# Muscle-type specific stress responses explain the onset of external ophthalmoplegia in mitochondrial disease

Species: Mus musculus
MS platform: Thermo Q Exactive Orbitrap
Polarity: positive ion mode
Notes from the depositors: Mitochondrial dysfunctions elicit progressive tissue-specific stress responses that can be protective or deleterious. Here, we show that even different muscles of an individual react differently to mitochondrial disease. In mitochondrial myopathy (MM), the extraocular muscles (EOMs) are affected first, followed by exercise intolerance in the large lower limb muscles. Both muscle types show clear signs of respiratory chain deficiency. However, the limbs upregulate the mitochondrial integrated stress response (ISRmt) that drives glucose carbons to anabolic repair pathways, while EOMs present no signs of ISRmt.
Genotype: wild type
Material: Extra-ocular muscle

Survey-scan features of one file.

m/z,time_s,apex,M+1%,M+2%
454.094,642,1.1e6,-,-
645.101,642,1.1e6,-,-
252.035,642,1.0e6,-,-
80.964,642,5.1e5,-,-
118.089,642,4.9e5,-,-
126.014,644,1.0e6,-,-
126.060,644,9.4e5,-,-
169.044,644,7.8e5,-,-
126.037,644,7.5e5,-,-
118.123,644,6.7e5,-,-
171.149,644,5.2e5,-,-
57.045,645,1.0e6,-,-
126.030,645,7.2e5,-,-
127.019,647,2.3e6,-,-
590.113,647,2.0e6,-,-
343.164,647,7.2e5,-,-
72.055,649,2.5e6,-,-
433.105,649,2.0e6,-,-
558.120,649,1.0e6,-,-
638.190,651,2.5e6,-,-
382.106,651,1.6e6,-,-
340.084,651,8.5e5,-,-
57.045,652,1.8e6,-,-
87.055,653,1.0e6,-,-
439.160,655,2.2e6,-,-
190.130,655,7.2e5,-,-
388.160,658,2.2e6,-,-
540.284,658,1.8e6,-,-
57.045,659,2.6e6,-,-
528.175,659,1.1e6,-,-
534.229,660,1.6e6,-,-
115.050,660,9.5e5,-,-
326.108,660,9.2e5,-,-
148.074,661,1.2e6,-,-
132.100,662,2.0e6,-,-
186.106,662,1.9e6,-,-
101.071,662,1.4e6,-,-
231.099,662,1.2e6,-,-
272.091,662,8.8e5,-,-
129.066,663,1.6e6,-,-
171.076,663,1.5e6,-,-
343.164,663,1.1e6,-,-
190.130,664,6.9e5,-,-
56.050,664,4.7e5,-,-
195.123,667,6.4e5,-,-
273.075,668,1.7e6,-,-
102.091,668,6.7e5,-,-
57.045,669,1.4e6,-,-
132.239,669,1.4e6,-,-
120.066,669,7.3e5,-,-
315.143,670,2.8e6,-,-
81.045,670,7.2e5,-,-
367.139,671,9.3e5,-,-
123.040,671,7.6e5,-,-
384.115,671,6.2e5,-,-
132.109,673,8.0e5,-,-
58.065,673,5.1e5,-,-
158.045,674,1.9e6,-,-
274.069,674,9.8e5,-,-
148.097,674,6.3e5,-,-
309.129,674,5.1e5,-,-
319.120,675,1.4e6,-,-
132.058,675,1.1e6,-,-
245.113,675,7.8e5,-,-
225.131,675,6.9e5,-,-
399.128,675,6.7e5,-,-
262.051,675,5.0e5,-,-
347.132,675,4.7e5,-,-
132.045,676,9.9e5,-,-
135.084,676,5.4e5,-,-
97.991,676,4.9e5,-,-
114.061,677,2.7e5,-,-
198.053,678,8.0e5,-,-
181.108,678,7.1e5,-,-
407.206,678,3.2e5,-,-
210.087,680,2.4e6,-,-
271.104,680,2.0e6,-,-
198.087,680,9.2e5,-,-
69.045,680,5.9e5,-,-
209.103,680,3.7e5,-,-
193.144,680,3.3e5,-,-
228.111,681,7.6e5,-,-
147.083,681,5.7e5,-,-
171.096,681,5.1e5,-,-
148.073,681,4.9e5,-,-
149.081,681,4.3e5,-,-
90.091,681,3.1e5,-,-
249.096,681,2.9e5,-,-
62.229,681,2.6e5,-,-
116.107,682,7.0e5,-,-
482.198,682,5.1e5,-,-
238.045,682,2.7e5,-,-
84.064,682,2.5e5,-,-
88.039,683,1.8e6,-,-
74.024,683,6.6e5,-,-
150.113,683,4.6e5,-,-
62.230,683,4.4e5,-,-
114.091,683,3.6e5,-,-
276.084,683,3.1e5,-,-
252.108,683,3.0e5,-,-
262.069,684,2.7e5,-,-
116.034,685,9.9e5,-,-
184.070,685,8.4e5,-,-
69.034,685,7.6e5,-,-
195.003,685,6.5e5,-,-
136.062,685,5.5e5,-,-
184.065,685,4.2e5,-,-
112.051,685,3.7e5,-,-
80.049,685,1.5e5,-,-
222.170,685,1.2e5,-,-
306.058,687,2.0e6,11,-
60.045,687,1.4e6,-,-
275.053,687,1.3e6,-,-
119.090,687,1.2e6,-,-
245.061,687,1.1e6,-,-
133.083,687,8.4e5,-,-
335.064,687,5.1e5,-,-
132.094,687,4.2e5,-,-
320.074,687,3.5e5,-,-
664.170,687,2.9e5,-,-
222.112,687,2.7e5,-,-
190.071,687,2.6e5,-,-
732.091,687,2.3e5,-,-
250.999,687,1.9e5,-,-
98.984,688,2.5e6,-,-
278.063,688,2.0e6,-,-
190.047,688,1.6e6,-,-
140.011,688,1.1e6,-,-
345.034,688,1.0e6,-,-
364.064,688,5.0e5,-,-
360.061,688,3.9e5,-,-
187.012,688,2.6e5,-,-
319.090,688,1.4e5,-,-
102.128,689,1.8e6,-,-
378.071,689,8.8e5,-,-
336.069,689,5.5e5,-,-
264.039,689,4.2e5,-,-
214.048,689,3.7e5,-,-
258.118,689,2.5e5,-,-
511.096,689,1.8e5,-,-
209.154,689,1.8e5,-,-
74.097,689,1.8e5,-,-
101.060,689,1.6e5,-,-
333.086,689,1.6e5,-,-
458.081,689,1.5e5,-,-
248.053,690,2.0e6,-,-
213.098,690,1.9e6,-,-
231.026,690,1.6e6,8,-
231.098,690,1.5e6,14,-
144.982,690,5.5e5,-,-
626.118,690,3.5e5,-,-
132.119,690,3.3e5,-,-
310.087,690,2.4e5,-,-
188.092,690,2.4e5,-,-
67.029,690,1.2e5,-,-
67.564,690,1.2e5,-,-
60.081,691,2.4e6,-,-
205.082,691,2.1e6,-,-
214.091,691,1.4e6,-,-
116.011,691,8.7e5,-,-
249.063,691,7.6e5,-,-
302.064,691,6.5e5,-,-
457.168,691,3.8e5,-,-
430.086,691,2.9e5,-,-
336.140,691,2.4e5,-,-
138.066,691,2.3e5,-,-
448.166,691,2.3e5,-,-
232.037,691,2.0e5,-,-
318.131,691,1.7e5,-,-
168.066,691,1.5e5,-,-
276.167,691,1.4e5,-,-
160.097,691,1.2e5,-,-
204.087,692,7.2e5,-,-
75.100,692,4.6e5,-,-
150.076,692,4.6e5,-,-
400.075,692,4.5e5,-,-
74.060,692,4.3e5,-,-
117.066,692,3.8e5,-,-
164.092,692,3.5e5,-,-
195.006,692,3.1e5,-,-
174.016,692,3.0e5,-,-
138.055,692,3.0e5,-,-
97.028,692,2.7e5,-,-
162.112,692,1.9e5,-,-
146.081,692,1.7e5,-,-
183.102,692,1.6e5,-,-
151.087,692,1.6e5,-,-
180.062,692,1.5e5,-,-
67.564,692,1.2e5,-,-
625.115,694,1.6e6,-,-
284.053,694,8.3e5,-,-
342.070,694,6.8e5,-,-
432.220,694,2.9e5,-,-
683.120,694,2.8e5,-,-
615.154,694,2.6e5,-,-
422.036,694,2.0e5,-,-
195.088,694,1.9e5,-,-
240.142,694,1.8e5,-,-
315.059,694,1.6e5,-,-
405.009,694,1.4e5,-,-
174.113,694,1.4e5,-,-
115.039,694,1.4e5,-,-
515.138,694,1.2e5,-,-
347.025,695,3.4e5,-,-
203.114,695,3.2e5,-,-
115.087,695,2.2e5,-,-
218.114,696,2.0e6,9,-
177.100,696,9.0e5,-,-
61.040,696,6.6e5,-,-
116.071,696,5.5e5,-,-
329.005,696,4.4e5,-,-
124.087,696,3.3e5,-,-
146.980,696,3.1e5,-,-
200.103,696,2.3e5,-,-
332.156,696,2.0e5,-,-
130.098,696,2.0e5,-,-
420.162,696,1.6e5,-,-
238.092,696,1.6e5,-,-
141.066,696,1.4e5,-,-
215.094,696,1.4e5,-,-
114.055,696,1.4e5,-,-
167.107,696,1.3e5,-,-
196.080,696,1.2e5,-,-
194.085,697,2.0e6,-,-
260.053,697,1.8e6,6,-
137.046,697,1.5e6,-,-
239.139,697,1.1e6,-,-
418.155,697,4.5e5,27,-
191.066,697,4.3e5,-,-
214.099,697,2.4e5,-,-
630.070,697,2.3e5,-,-
232.093,697,1.7e5,-,-
277.139,697,1.4e5,-,-
487.116,697,1.3e5,-,-
88.076,698,1.3e6,-,-
70.065,698,8.3e5,-,-
113.071,698,6.0e5,-,-
133.097,698,3.4e5,-,-
282.035,698,3.1e5,-,-
160.073,698,1.6e5,-,-
230.186,698,1.5e5,-,-
192.987,698,1.5e5,-,-
193.134,698,1.4e5,-,-
273.119,698,1.2e5,-,-
173.081,698,1.2e5,-,-
198.085,699,1.3e6,-,-
64.016,699,7.9e5,-,-
176.111,699,6.0e5,-,-
241.031,699,4.3e5,-,-
262.103,699,2.7e5,-,-
176.114,699,2.2e5,-,-
263.074,699,2.2e5,-,-
257.153,699,2.2e5,-,-
401.061,699,1.9e5,-,-
176.040,699,1.4e5,-,-
176.097,700,8.7e5,-,-
171.005,700,6.9e5,-,-
188.032,700,3.1e5,-,-
246.156,700,3.0e5,-,-
152.049,700,2.6e5,-,-
351.199,700,2.5e5,-,-
419.315,700,1.4e5,-,-
220.067,700,1.4e5,-,-
176.116,700,1.3e5,-,-
204.123,700,1.3e5,-,-
176.126,700,1.2e5,-,-
172.116,702,2.0e5,-,-
284.197,702,1.4e5,-,-
166.046,702,1.4e5,-,-
282.118,702,1.2e5,-,-
255.065,703,4.8e5,-,-
223.119,703,3.8e5,13,-
97.028,703,3.6e5,-,-
620.100,703,2.2e5,-,-
342.139,703,2.2e5,-,-
521.068,703,1.7e5,-,-
149.023,703,1.5e5,-,-
270.101,704,4.1e5,-,-
519.053,704,2.4e5,-,-
388.181,704,2.0e5,-,-
224.103,704,1.9e5,-,-
206.055,704,1.8e5,-,-
230.042,704,1.5e5,-,-
279.159,704,1.2e5,-,-
168.044,705,1.8e6,5,-
107.090,705,5.7e5,-,-
192.032,705,4.4e5,-,-
164.067,705,3.3e5,-,-
524.150,705,3.2e5,-,-
176.067,705,3.0e5,-,-
137.040,705,2.5e5,-,-
164.107,705,2.5e5,-,-
454.096,705,1.5e5,-,-
428.037,706,2.7e6,12,-
190.107,706,7.5e5,-,-
235.092,706,4.3e5,-,-
424.086,706,2.5e5,-,-
198.185,706,2.2e5,-,-
412.050,706,2.1e5,-,-
245.042,706,1.8e5,-,-
331.002,706,1.7e5,-,-
443.134,706,1.5e5,-,-
196.170,706,1.5e5,-,-
143.107,706,1.4e5,-,-
371.315,706,1.3e5,-,-
180.044,706,1.2e5,-,-
349.032,707,5.9e5,-,-
138.043,707,5.6e5,-,-
212.091,707,4.5e5,-,-
325.113,707,3.3e5,-,-
349.083,707,2.2e5,-,-
101.035,707,2.0e5,-,-
407.107,707,1.9e5,-,-
77.454,707,1.4e5,-,-
452.117,707,1.3e5,-,-
178.072,707,1.2e5,-,-
83.060,709,2.3e6,-,-
97.028,709,1.0e6,7,-
62.982,709,8.0e5,-,-
233.067,709,5.3e5,17,-
58.065,709,5.3e5,-,-
691.170,709,2.6e5,-,-
119.058,709,1.4e5,-,-
233.133,709,1.4e5,-,-
776.082,709,1.2e5,-,-
241.049,710,8.2e5,-,-
142.026,710,7.6e5,-,-
579.074,710,4.9e5,-,-
394.112,710,4.2e5,-,-
387.010,710,2.6e5,-,-
427.031,710,1.9e5,-,-
87.262,710,1.6e5,-,-
119.035,710,1.2e5,-,-
172.133,710,1.2e5,-,-
504.124,710,1.2e5,-,-
719.083,711,1.2e6,32,10
61.040,711,6.0e5,-,-
338.076,711,4.3e5,-,-
105.042,711,3.9e5,-,-
158.160,711,3.7e5,-,-
366.081,711,3.4e5,-,-
233.042,711,2.7e5,-,-
601.055,711,2.4e5,-,-
263.031,711,1.4e5,-,-
365.105,712,2.3e6,16,-
232.129,712,1.5e6,-,-
741.065,712,3.5e5,-,-
247.129,712,2.9e5,-,-
298.097,712,2.4e5,-,-
261.120,712,2.2e5,-,-
160.054,712,1.3e5,-,-
198.076,712,1.2e5,-,-
260.135,713,2.2e5,-,-
275.171,713,1.3e5,-,-
88.112,714,2.7e6,-,-
490.073,714,9.3e5,-,-
198.085,714,7.5e5,-,-
118.084,714,3.7e5,-,-
137.043,714,2.7e5,-,-
415.000,716,1.1e6,10,-
512.056,716,5.4e5,19,-
450.019,716,3.5e5,-,-
158.145,716,3.3e5,-,-
250.051,716,2.2e5,-,-
255.024,716,1.6e5,-,-
215.103,716,1.5e5,-,-
303.178,716,1.4e5,-,-
118.082,716,1.3e5,-,-
576.192,716,1.2e5,-,-
324.059,717,1.1e6,11,-
82.053,717,9.3e5,-,-
58.065,717,6.5e5,-,-
534.037,717,3.1e5,-,-
120.966,717,1.9e5,-,-
216.067,717,1.8e5,-,-
159.028,717,1.5e5,-,-
305.027,717,1.4e5,-,-
158.206,717,1.3e5,-,-
212.149,717,1.2e5,-,-
346.041,718,6.0e5,-,-
158.147,718,5.9e5,-,-
327.008,718,4.7e5,-,-
477.001,718,4.4e5,-,-
250.093,718,3.2e5,-,-
556.019,718,2.3e5,-,-
498.982,718,1.9e5,-,-
158.164,718,1.8e5,-,-
283.045,718,1.6e5,-,-
290.146,718,1.4e5,-,-
227.017,718,1.3e5,-,-
267.045,718,1.2e5,-,-
106.972,719,1.5e6,-,-
253.008,719,1.3e6,7,-
205.035,719,6.3e5,-,-
159.151,719,2.7e5,-,-
368.023,719,2.1e5,-,-
137.984,719,1.9e5,-,-
122.006,719,1.3e5,-,-
274.990,720,9.7e5,9,-
213.016,720,3.1e5,-,-
